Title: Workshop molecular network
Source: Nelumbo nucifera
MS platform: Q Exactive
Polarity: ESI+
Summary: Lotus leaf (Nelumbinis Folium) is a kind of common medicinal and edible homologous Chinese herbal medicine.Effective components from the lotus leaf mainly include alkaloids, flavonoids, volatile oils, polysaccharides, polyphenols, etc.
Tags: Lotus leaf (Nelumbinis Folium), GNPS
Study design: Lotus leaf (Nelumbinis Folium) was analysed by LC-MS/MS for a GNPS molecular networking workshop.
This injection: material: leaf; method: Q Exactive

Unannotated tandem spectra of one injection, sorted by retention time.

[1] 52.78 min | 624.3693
strong (>30%): 105.0701 212.1179 219.1740
medium (5-30%): 213.1216 220.1772 288.1485 313.1440 406.2023
weak (<5%): 314.1476 407.2048

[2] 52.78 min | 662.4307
strong (>30%): 219.1740 233.1530
medium (5-30%): 81.0704 212.1178 220.1773 234.1574 439.2043 444.2641 445.2657 495.2648

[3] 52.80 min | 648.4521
strong (>30%): 219.1739
medium (5-30%): 212.1178 220.1772 430.2846
weak (<5%): 213.1213 431.2871

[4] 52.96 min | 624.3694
strong (>30%): 105.0701 212.1179 219.1740
medium (5-30%): 220.1772 313.1442 314.1481 406.2025
weak (<5%): 95.0856 213.1217 288.1485

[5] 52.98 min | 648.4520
strong (>30%): 219.1739
medium (5-30%): 212.1178 220.1773 430.2845
weak (<5%): 213.1210 431.2883

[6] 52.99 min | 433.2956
strong (>30%): 212.1177 213.1210 219.1738 220.1771
medium (5-30%): 214.1244 221.1802 431.2874
weak (<5%): 94.0654

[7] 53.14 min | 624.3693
strong (>30%): 105.0701 219.1740
medium (5-30%): 212.1179 220.1773 313.1441 406.2012
weak (<5%): 106.0736 213.1211 288.1499 314.1465

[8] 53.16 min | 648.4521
strong (>30%): 219.1740
medium (5-30%): 212.1179 220.1774 430.2845
weak (<5%): 213.1213 431.2872

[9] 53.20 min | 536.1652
strong (>30%): 167.0551 299.0612
medium (5-30%): 73.0474 91.0577 149.0446 281.0504 282.2786 300.0617 344.9760 359.0276

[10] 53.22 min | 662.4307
strong (>30%): 219.1739 233.1532
medium (5-30%): 95.0860 212.1179 220.1774 439.2016 444.2637 445.2664 495.2648
weak (<5%): 81.0703

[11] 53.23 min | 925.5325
strong (>30%): 629.2251 630.2265
medium (5-30%): 219.1742 524.1661 556.1927 569.1999 573.1954 597.1973 604.2119 605.2213

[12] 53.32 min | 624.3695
strong (>30%): 105.0701 219.1740
medium (5-30%): 212.1178 220.1772 313.1440 406.2022
weak (<5%): 106.0735 119.0493 288.1484 314.1462
